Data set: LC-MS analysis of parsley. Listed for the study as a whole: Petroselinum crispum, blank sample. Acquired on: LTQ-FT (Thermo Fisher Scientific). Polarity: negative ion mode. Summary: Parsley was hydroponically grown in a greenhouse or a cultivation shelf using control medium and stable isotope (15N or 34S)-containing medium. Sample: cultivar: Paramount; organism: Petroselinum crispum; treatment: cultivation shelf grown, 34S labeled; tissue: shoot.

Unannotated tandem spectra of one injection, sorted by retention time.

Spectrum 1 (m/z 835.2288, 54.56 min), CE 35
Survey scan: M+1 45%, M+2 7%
m/z, Int. (%)
791.282, 100

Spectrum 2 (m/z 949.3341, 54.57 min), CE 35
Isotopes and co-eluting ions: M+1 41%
m/z, Int. (%)
743.484, 2
905.383, 100
931.499, 3

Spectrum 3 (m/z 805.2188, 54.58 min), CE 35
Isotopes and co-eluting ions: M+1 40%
m/z, Int. (%)
563.427, 3
629.139, 3
703.267, 2
716.930, 3
729.554, 2
743.308, 2
760.554, 29
761.421, 100
772.384, 3
773.371, 3
786.196, 3
787.432, 4

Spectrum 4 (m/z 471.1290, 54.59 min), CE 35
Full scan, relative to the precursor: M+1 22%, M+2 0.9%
m/z, Int. (%)
145.065, 3
162.967, 36
307.133, 100
325.139, 46
427.271, 63

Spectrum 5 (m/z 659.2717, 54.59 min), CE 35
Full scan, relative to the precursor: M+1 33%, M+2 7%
m/z, Int. (%)
504.297, 10
536.221, 100
627.206, 5
641.307, 3

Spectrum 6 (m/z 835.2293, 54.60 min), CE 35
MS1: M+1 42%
m/z, Int. (%)
791.251, 100

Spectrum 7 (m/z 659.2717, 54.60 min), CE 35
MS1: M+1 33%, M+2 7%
m/z, Int. (%)
504.154, 3
505.380, 10
536.253, 26
537.312, 100
584.269, 2
610.422, 4
616.377, 2
628.353, 17
630.202, 3
642.412, 7

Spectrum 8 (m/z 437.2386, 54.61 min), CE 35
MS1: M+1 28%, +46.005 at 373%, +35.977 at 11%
m/z, Int. (%)
160.970, 12
305.200, 100

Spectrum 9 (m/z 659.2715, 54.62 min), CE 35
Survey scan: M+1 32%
m/z, Int. (%)
504.248, 10
536.260, 100
627.245, 6
641.288, 3

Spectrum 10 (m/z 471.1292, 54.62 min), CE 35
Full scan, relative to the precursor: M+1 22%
m/z, Int. (%)
145.016, 3
163.005, 30
307.136, 100
325.199, 43
427.227, 60

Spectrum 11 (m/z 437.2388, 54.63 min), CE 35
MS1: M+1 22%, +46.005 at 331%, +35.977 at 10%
m/z, Int. (%)
161.037, 12
293.088, 2
305.230, 100

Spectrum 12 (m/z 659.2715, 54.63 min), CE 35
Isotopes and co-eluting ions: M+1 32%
m/z, Int. (%)
504.260, 2
505.327, 9
536.433, 43
537.297, 100
566.285, 3
584.322, 3
609.298, 3
610.338, 8
616.367, 3
627.238, 4
628.346, 21
630.377, 3
641.216, 2
642.363, 11
